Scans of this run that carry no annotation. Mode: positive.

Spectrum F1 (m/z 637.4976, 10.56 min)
253.148 (4), 263.154 (4), 295.194 (3), 347.163 (5), 353.228 (14), 475.353 (4), 595.440 (5), 597.435 (18), 598.437 (13), 599.431 (6), 634.423 (3), 634.937 (3), 635.411 (12), 637.494 (100)

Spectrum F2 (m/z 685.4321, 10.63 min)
376.053 (1), 440.214 (1), 609.375 (1), 682.536 (1), 683.539 (2), 685.432 (100)

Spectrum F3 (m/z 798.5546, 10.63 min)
121.083 (10), 136.108 (100), 138.113 (10), 495.258 (20), 498.805 (10), 552.336 (11), 607.386 (21), 663.445 (17), 707.939 (11), 774.993 (10), 794.542 (18), 794.815 (10), 796.038 (10), 796.558 (9)

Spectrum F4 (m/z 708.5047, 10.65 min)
383.136 (10), 384.141 (9), 439.201 (48), 440.201 (6), 495.260 (100), 496.263 (26), 497.261 (9), 551.322 (71), 552.326 (31), 607.386 (94), 608.389 (52), 663.447 (95), 664.452 (45), 665.465 (6)

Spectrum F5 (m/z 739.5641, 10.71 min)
299.145 (2), 455.299 (2), 487.396 (3), 530.324 (3), 560.468 (2), 607.425 (3), 612.432 (4), 663.446 (4), 698.518 (2), 699.147 (2), 736.565 (5), 737.516 (3), 737.863 (3), 739.562 (100)

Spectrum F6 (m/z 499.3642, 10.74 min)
203.145 (3), 232.103 (3), 233.106 (3), 247.115 (3), 261.129 (2), 345.192 (3), 391.273 (4), 430.274 (3), 444.292 (3), 457.307 (5), 458.316 (3), 476.912 (3), 496.461 (2), 499.362 (100)

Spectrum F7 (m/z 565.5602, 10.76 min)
281.290 (15), 282.275 (76), 283.281 (19), 294.189 (6), 299.303 (26), 300.300 (9), 309.319 (27), 310.308 (100), 311.313 (16), 327.336 (15), 562.352 (6), 562.521 (7), 563.396 (7), 565.552 (13)

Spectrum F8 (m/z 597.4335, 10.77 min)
249.140 (10), 255.166 (8), 291.141 (10), 310.310 (17), 311.311 (14), 327.336 (10), 482.425 (10), 483.432 (9), 499.361 (6), 501.382 (14), 502.381 (16), 503.378 (10), 595.417 (15), 597.432 (100)

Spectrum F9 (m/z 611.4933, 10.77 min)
273.111 (4), 281.309 (4), 282.282 (4), 310.312 (9), 315.142 (4), 327.332 (7), 385.244 (5), 555.529 (4), 578.509 (4), 599.287 (6), 607.460 (4), 609.076 (5), 609.492 (6), 611.495 (100)

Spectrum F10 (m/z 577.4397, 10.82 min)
245.119 (2), 306.243 (1), 313.277 (2), 348.171 (1), 354.239 (1), 501.357 (1), 504.445 (1), 517.411 (10), 537.453 (1), 557.472 (1), 573.903 (1), 574.447 (2), 575.377 (1), 577.436 (100)

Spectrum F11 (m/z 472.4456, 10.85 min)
188.072 (3), 234.176 (4), 244.072 (3), 259.106 (2), 329.168 (2), 355.284 (2), 368.373 (3), 370.383 (3), 400.915 (3), 441.338 (2), 458.385 (3), 469.383 (2), 470.479 (4), 472.447 (100)

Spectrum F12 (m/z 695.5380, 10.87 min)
219.177 (2), 339.260 (2), 353.221 (5), 411.268 (7), 412.271 (3), 598.955 (2), 653.484 (2), 691.789 (4), 692.133 (3), 692.437 (3), 692.784 (3), 693.128 (2), 693.544 (2), 695.539 (100)

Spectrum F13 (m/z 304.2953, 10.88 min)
211.210 (3), 212.231 (12), 223.035 (8), 247.119 (12), 259.198 (10), 274.134 (9), 290.194 (6), 302.240 (9), 304.295 (100)

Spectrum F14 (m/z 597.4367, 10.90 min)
249.127 (5), 290.134 (5), 291.152 (5), 310.311 (7), 348.216 (9), 349.228 (6), 475.359 (22), 502.387 (6), 513.378 (7), 558.448 (18), 583.461 (15), 584.469 (5), 594.438 (6), 597.434 (100)

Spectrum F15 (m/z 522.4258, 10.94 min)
238.173 (2), 241.103 (4), 268.245 (3), 336.225 (3), 347.267 (3), 361.184 (4), 371.776 (4), 409.409 (2), 477.419 (3), 480.416 (4), 489.354 (4), 507.456 (2), 518.442 (2), 522.424 (100)

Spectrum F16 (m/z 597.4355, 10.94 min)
250.141 (33), 263.157 (53), 291.146 (56), 310.313 (42), 311.310 (33), 348.222 (52), 359.208 (34), 475.364 (46), 502.392 (43), 503.380 (43), 558.448 (47), 583.464 (40), 594.908 (47), 597.442 (100)

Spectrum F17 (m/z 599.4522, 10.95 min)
222.113 (7), 236.123 (3), 237.100 (4), 263.151 (6), 291.149 (4), 305.162 (4), 348.213 (4), 475.364 (5), 501.382 (4), 502.383 (7), 558.461 (6), 583.459 (4), 597.444 (3), 599.452 (100)

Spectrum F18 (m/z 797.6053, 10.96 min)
194.144 (3), 567.477 (3), 673.464 (3), 679.566 (3), 682.515 (3), 720.837 (4), 748.847 (3), 789.774 (3), 793.535 (5), 794.187 (3), 794.575 (6), 795.197 (3), 795.531 (12), 797.605 (100)

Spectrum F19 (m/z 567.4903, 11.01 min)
282.277 (6), 283.289 (4), 284.238 (3), 299.304 (3), 300.301 (5), 309.322 (4), 310.311 (9), 311.321 (5), 327.330 (5), 564.455 (2), 565.270 (3), 565.428 (2), 565.541 (5), 567.488 (100)

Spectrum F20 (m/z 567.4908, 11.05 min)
269.060 (3), 277.798 (3), 281.288 (3), 282.277 (10), 291.183 (3), 309.322 (4), 310.302 (9), 327.325 (3), 344.268 (4), 427.362 (3), 442.799 (3), 564.504 (4), 565.483 (5), 567.487 (100)

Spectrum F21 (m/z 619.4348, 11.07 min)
234.115 (2), 235.121 (17), 236.124 (3), 303.178 (9), 304.187 (3), 339.154 (2), 449.348 (27), 450.350 (6), 451.345 (3), 515.390 (2), 539.994 (3), 583.453 (4), 584.450 (4), 619.434 (100)

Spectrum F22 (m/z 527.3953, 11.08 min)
233.120 (3), 238.813 (3), 263.105 (5), 274.145 (3), 276.122 (4), 345.186 (3), 457.303 (6), 458.313 (4), 471.339 (3), 480.474 (3), 523.431 (7), 524.439 (4), 525.400 (3), 527.394 (100)

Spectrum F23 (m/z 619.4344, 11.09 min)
233.104 (1), 235.121 (9), 236.132 (3), 260.140 (2), 303.183 (7), 304.182 (3), 351.981 (2), 449.345 (30), 450.353 (8), 451.352 (2), 539.996 (3), 558.008 (2), 583.456 (7), 619.433 (100)

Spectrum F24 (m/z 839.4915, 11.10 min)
288.137 (23), 289.139 (16), 324.111 (37), 325.117 (11), 326.110 (8), 329.025 (9), 341.138 (8), 344.150 (7), 583.252 (40), 584.248 (15), 585.263 (6), 692.002 (6), 837.633 (16), 839.486 (100)

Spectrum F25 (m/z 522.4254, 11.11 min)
162.127 (3), 240.263 (3), 271.288 (3), 285.296 (3), 298.302 (3), 301.078 (3), 322.266 (3), 356.342 (3), 391.197 (3), 451.398 (3), 463.403 (5), 519.459 (3), 520.420 (4), 522.424 (100)

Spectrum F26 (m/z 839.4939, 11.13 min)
288.139 (11), 301.212 (7), 324.116 (12), 329.023 (11), 341.141 (12), 583.247 (31), 584.254 (22), 776.076 (7), 798.018 (6), 835.598 (6), 836.116 (6), 836.833 (6), 837.623 (24), 839.492 (100)

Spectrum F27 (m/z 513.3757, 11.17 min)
274.103 (4), 406.435 (5), 431.294 (7), 443.304 (6), 452.445 (5), 457.302 (7), 466.460 (6), 469.296 (6), 471.324 (10), 472.338 (5), 473.335 (5), 474.299 (5), 510.500 (7), 513.375 (100)

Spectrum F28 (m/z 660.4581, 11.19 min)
244.172 (58), 351.222 (100), 356.290 (52), 409.264 (99), 438.286 (88), 467.814 (64), 496.331 (57), 496.830 (68), 525.340 (68), 553.847 (51), 554.363 (54), 657.522 (48), 657.549 (61), 658.545 (49)

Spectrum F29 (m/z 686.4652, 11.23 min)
380.268 (4), 429.262 (4), 603.050 (4), 661.131 (5), 667.455 (5), 682.127 (4), 682.782 (13), 683.149 (7), 683.536 (11), 684.135 (4), 684.260 (4), 684.601 (10), 684.942 (6), 686.470 (100)

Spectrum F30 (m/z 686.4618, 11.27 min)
215.119 (5), 291.205 (6), 350.721 (6), 617.379 (6), 647.029 (6), 667.785 (11), 668.131 (5), 682.808 (10), 683.563 (18), 683.914 (8), 684.038 (6), 684.565 (6), 684.949 (8), 686.468 (100)

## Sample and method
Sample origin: Cyanobacteria
MS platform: microTOF LC
Preparation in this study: Crude extracts and 75% and 100% MeOH fractions after C8 chromatography; analysed by LC-MS on a microTOF LC instrument.
Method: microTOF LC
Material: culture extract
Setting: freshwater
Data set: Freshwater Cyanobacteria Crudes and Fractions University of Hawaii at Manoa
